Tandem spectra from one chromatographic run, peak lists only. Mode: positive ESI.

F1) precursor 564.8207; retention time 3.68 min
   ProductMz    Intensity
-------------------------
     89.0561         11.7
    103.0370         27.4
    124.0784         13.6
    133.0850         31.7
    166.0960         13.8
    177.1107         26.7
    239.1209         13.8
    261.1331         12.9
    553.8298         30.6
    554.3325         12.9
    556.3035         37.9
    556.8097         22.1
    562.3422         12.0
    564.8236        100.0

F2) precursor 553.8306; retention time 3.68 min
   ProductMz    Intensity
-------------------------
     89.0582         72.2
    103.0375        100.0
    133.0837         80.8
    144.0746         17.7
    147.0666         23.5
    151.0657         23.0
    173.0761         14.4
    177.1131         37.2
    188.1051         19.7
    199.1289         15.1
    210.1084         17.0
    217.1021         15.8
    546.8429         13.7
    552.2739         91.8

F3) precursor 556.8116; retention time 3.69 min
   ProductMz    Intensity
-------------------------
     80.0539         25.6
     87.0408         17.2
     89.0576        100.0
     90.0589         17.2
    103.0361         24.7
    133.0851         91.8
    146.0919         19.3
    155.0974         22.0
    177.1085         63.5
    191.0881         22.7
    195.0955         17.2
    210.1135         19.3
    221.1451         18.8
    243.1506         19.0

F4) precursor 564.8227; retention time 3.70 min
   ProductMz    Intensity
-------------------------
     89.0584        100.0
    103.0386         36.3
    133.0836         88.1
    177.1108         40.3
    191.0867         17.8
    210.1151         27.2
    235.1121         15.6
    254.1469         21.6
    384.7453         15.6
    554.3311         18.1
    556.3036         31.9
    556.8043         24.4
    562.3433         34.4
    564.8219         84.4

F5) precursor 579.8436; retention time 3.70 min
   ProductMz    Intensity
-------------------------
     89.0560         46.1
    124.0769         29.9
    133.0825         85.3
    134.0879         30.9
    177.1116         59.3
    210.1185         23.0
    254.1402         44.1
    276.1339         21.1
    568.8493         31.4
    569.3560         33.8
    571.3351        100.0
    571.8331         20.6
    578.2979         54.9
    579.8364         48.5

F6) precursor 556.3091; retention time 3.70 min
   ProductMz    Intensity
-------------------------
     80.0532         16.7
     89.0583         64.9
    103.0376         20.8
    103.0737          9.5
    104.0441         10.1
    133.0836        100.0
    177.1090         39.9
    210.1105         22.0
    221.1347         21.7
    229.8397         10.1
    232.1225         10.4
    245.0855          9.8
    279.1462         15.2
    549.8022          9.8

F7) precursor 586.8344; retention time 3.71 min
   ProductMz    Intensity
-------------------------
     89.0574         42.6
    133.0842         85.5
    146.0940         21.3
    177.1127         50.6
    239.1163         23.2
    305.1588         24.7
    346.7156         20.9
    578.3220         28.5
    579.3110         20.5
    583.3068         19.4
    583.8295         20.2
    584.3569         44.1
    584.8597         51.3
    586.8367        100.0

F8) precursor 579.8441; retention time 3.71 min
   ProductMz    Intensity
-------------------------
     87.0425         28.2
     89.0574         57.8
    133.0839        100.0
    144.0795         32.3
    166.0877         38.4
    173.0792         35.0
    177.1109         42.5
    179.1117         22.1
    188.1032         33.0
    232.1339         30.6
    235.1136         41.5
    239.1210         25.2
    568.8593         22.1
    569.8528         25.9

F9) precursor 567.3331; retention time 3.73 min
   ProductMz    Intensity
-------------------------
     87.0442         26.7
     89.0578         60.3
    103.0372         90.1
    124.0805         24.4
    133.0848        100.0
    155.0967         25.2
    177.1094         82.2
    191.0902         19.3
    199.1247         37.4
    221.1372         39.9
    235.1176         19.3
    243.1524         26.5
    265.1643         16.5
    565.2601         16.0

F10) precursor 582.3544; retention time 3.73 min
   ProductMz    Intensity
-------------------------
     87.0438         16.5
     89.0573         69.8
    102.0648         12.8
    124.0786         12.6
    133.0836        100.0
    147.0673         13.2
    155.0985         12.6
    177.1116         44.9
    199.1245         14.5
    221.1353         27.5
    265.1646         17.1
    371.2192         12.8
    575.8796         16.1
    579.3113         12.6

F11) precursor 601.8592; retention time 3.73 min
   ProductMz    Intensity
-------------------------
     89.0583         89.6
    122.0629         33.3
    133.0843         28.4
    135.0985         23.4
    177.1087         32.3
    221.1346         34.8
    232.1250         19.4
    590.8632         28.9
    591.3716         37.8
    593.3384         57.2
    594.3455         20.9
    599.3784         41.8
    600.3038         25.9
    601.8625        100.0

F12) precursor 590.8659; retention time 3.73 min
   ProductMz    Intensity
-------------------------
     87.0420         21.3
     89.0586         54.7
    102.0682         11.3
    103.0368         28.5
    133.0824         26.9
    166.0886         22.2
    177.1118         12.2
    199.1201         16.1
    221.1335         16.5
    230.1540         10.4
    232.1296         14.7
    254.1356         11.5
    589.3129        100.0
    590.8620         26.5

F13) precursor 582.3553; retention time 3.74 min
   ProductMz    Intensity
-------------------------
     87.0447         19.9
     89.0583         67.6
    103.0365         45.4
    131.0694         14.7
    133.0848        100.0
    177.1117         65.9
    196.0690         14.2
    199.1224         43.7
    217.1056         16.2
    221.1464         26.9
    265.1682         16.5
    283.1407         20.5
    575.8400         15.6
    576.3436         15.3

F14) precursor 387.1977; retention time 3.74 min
   ProductMz    Intensity
-------------------------
     87.0433          5.7
     89.0618          6.2
    106.9978          7.7
    133.0817         13.2
    148.0721          5.7
    151.1069          6.2
    155.0320          8.8
    173.0940          5.5
    182.9954          5.7
    245.1544          5.3
    329.0634          5.7
    342.9765          5.5
    385.1189         13.0
    387.1982        100.0

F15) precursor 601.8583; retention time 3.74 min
   ProductMz    Intensity
-------------------------
     89.0565         58.9
    103.0372         44.0
    133.0836        100.0
    177.1158         22.6
    210.1140         29.2
    223.1498         19.0
    261.1305         20.2
    265.1617         19.3
    276.1541         20.2
    591.3685         16.1
    593.3373         19.9
    593.8422         17.6
    599.3621         16.1
    601.8577         15.8

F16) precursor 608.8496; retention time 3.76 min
   ProductMz    Intensity
-------------------------
     89.0573         26.6
    102.0669         26.2
    103.0357         42.8
    133.0837         48.7
    134.0893         20.7
    177.1053         21.8
    195.0916         31.4
    320.1893         19.9
    600.3330         44.7
    600.8456         26.9
    601.3267         26.9
    606.3735         55.4
    606.8663         33.6
    608.8443        100.0

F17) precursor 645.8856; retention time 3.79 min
   ProductMz    Intensity
-------------------------
     89.0595         29.4
    133.0841         50.5
    144.0747         19.2
    177.1131         37.4
    371.0003         18.7
    455.0858         19.2
    523.2763         19.2
    634.8949         25.7
    635.3965         29.4
    637.3755         27.1
    637.8771         54.2
    643.4081         96.7
    644.0109         58.0
    645.8821        100.0

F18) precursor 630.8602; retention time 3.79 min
   ProductMz    Intensity
-------------------------
     89.0590         81.0
    103.0373         37.1
    131.0677         21.4
    133.0840         81.4
    144.0733         43.8
    155.0944         20.9
    199.1545         19.0
    235.1157         19.0
    460.0912         21.4
    510.8480         18.1
    619.8708         39.5
    622.8445         27.6
    628.3765         53.8
    630.8640        100.0

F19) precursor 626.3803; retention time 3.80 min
   ProductMz    Intensity
-------------------------
    413.9765          4.6
    541.0077         10.2
    623.0322        100.0
    624.0322         26.2

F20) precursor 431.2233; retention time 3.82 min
   ProductMz    Intensity
-------------------------
     87.0424          6.1
     89.0578          7.9
    102.9357          6.6
    124.0795         18.0
    133.0841         14.5
    151.0634          6.8
    177.1076          7.4
    190.1179          8.6
    199.1292          5.7
    221.1183          5.7
    225.0859          5.9
    302.1755          6.6
    408.4628          6.5
    431.2227        100.0

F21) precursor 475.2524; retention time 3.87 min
   ProductMz    Intensity
-------------------------
     89.0583         16.1
    133.0838         23.6
    144.0740         10.3
    146.0907          8.3
    155.0967          9.0
    166.0924          6.1
    177.1097         13.4
    188.1088          6.7
    254.1398          9.5
    261.1190          6.1
    291.1256          5.6
    471.9166          8.8
    473.2419          5.6
    475.2515        100.0

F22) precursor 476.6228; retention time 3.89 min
   ProductMz    Intensity
-------------------------
     80.0524         22.5
     87.0408         22.9
     89.0582         84.1
    102.0663         20.7
    103.0404         15.2
    124.0782         44.9
    133.0856        100.0
    146.0930         12.6
    155.0972         51.8
    177.1095         76.4
    199.1249         12.6
    255.1239         14.3
    459.2740         13.9
    474.2617         15.6

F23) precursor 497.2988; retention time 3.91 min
   ProductMz    Intensity
-------------------------
     89.0577         60.0
    103.0356         29.3
    124.0767         16.8
    133.0848         72.8
    134.0900         15.9
    155.0995         30.6
    166.0887         28.4
    173.0733         12.2
    177.1111        100.0
    199.0988         15.6
    199.1245         32.4
    215.1299         24.8
    279.1401         12.8
    283.1428         12.5

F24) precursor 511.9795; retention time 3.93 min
   ProductMz    Intensity
-------------------------
     89.0589         84.6
    102.0631         17.0
    124.0783         45.8
    133.0845        100.0
    166.0878         19.6
    177.1106         37.2
    210.1156         15.7
    215.1332         36.9
    221.1268         19.2
    269.1211         18.9
    309.1749         19.9
    479.2878         23.4
    497.3078         15.4
    509.2412         16.3

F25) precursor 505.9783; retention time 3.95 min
   ProductMz    Intensity
-------------------------
     80.0536         34.2
     87.0417         29.0
     89.0583        100.0
    103.0362         24.4
    133.0831         60.6
    155.0979         23.5
    168.1112         19.4
    175.0950         14.8
    177.1108         76.5
    199.1269         19.1
    221.1366         15.9
    232.1338         20.9
    240.7870         17.1
    504.2674         21.7

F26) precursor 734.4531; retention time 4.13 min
   ProductMz    Intensity
-------------------------
     89.0566         12.4
    177.1046         10.2
    187.1506          8.6
    195.0265          8.3
    203.1252         10.2
    215.1267         65.7
    241.1419          9.9
    283.0984          8.0
    313.1630          9.4
    330.1056          9.1
    633.3749         14.6
    637.3596          9.9
    717.4166         11.6
    734.4575        100.0

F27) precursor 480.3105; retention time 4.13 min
   ProductMz    Intensity
-------------------------
     89.0619         15.4
    105.0510          7.7
    108.0567          7.7
    155.0961         20.4
    199.1111          7.4
    243.1572         10.1
    269.1079          7.2
    361.1655          7.4
    382.3491        100.0
    383.3482         27.9
    397.1923          7.4
    440.1556          8.8
    463.1447          8.8
    480.3034         13.3

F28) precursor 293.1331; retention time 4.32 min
   ProductMz    Intensity
-------------------------
     79.0183          9.6
    123.1104          8.5
    156.9704         13.6
    163.0702          8.9
    208.1281          9.9
    233.1154         16.0
    240.1234          8.9
    254.9596          9.6
    257.1667          9.6
    273.1832         10.2
    274.0924          8.5
    275.1703          8.9
    281.1223          9.9
    293.1326        100.0

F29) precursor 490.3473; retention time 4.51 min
   ProductMz    Intensity
-------------------------
    159.1121         10.6
    161.1310         14.0
    164.0713          6.8
    173.1259          8.7
    205.1919          6.6
    255.2104          8.3
    263.1135          6.8
    273.2243          7.0
    330.9715          7.0
    412.3190         15.9
    413.3110          9.8
    430.3320         18.5
    472.3420          7.4
    490.3545        100.0

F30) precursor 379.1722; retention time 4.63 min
   ProductMz    Intensity
-------------------------
     93.0715          3.8
    159.1206          3.5
    177.9804          3.6
    186.0892          5.0
    200.1399          4.2
    259.1266          8.0
    291.1409          3.6
    297.1728          4.7
    303.1496          6.7
    319.1474         12.3
    351.3232          6.7
    361.2657          5.8
    377.2004          4.4
    379.1672        100.0

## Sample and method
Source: Homo sapiens
MS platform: maXis
Preparation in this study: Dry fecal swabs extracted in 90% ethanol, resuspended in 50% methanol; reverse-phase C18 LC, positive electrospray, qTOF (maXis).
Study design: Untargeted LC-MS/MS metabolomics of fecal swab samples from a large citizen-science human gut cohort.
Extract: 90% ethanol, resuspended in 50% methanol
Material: feces
Clinical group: healthy
Dataset: AmericanGut3K dataset
Tags: Fecal
MassIVE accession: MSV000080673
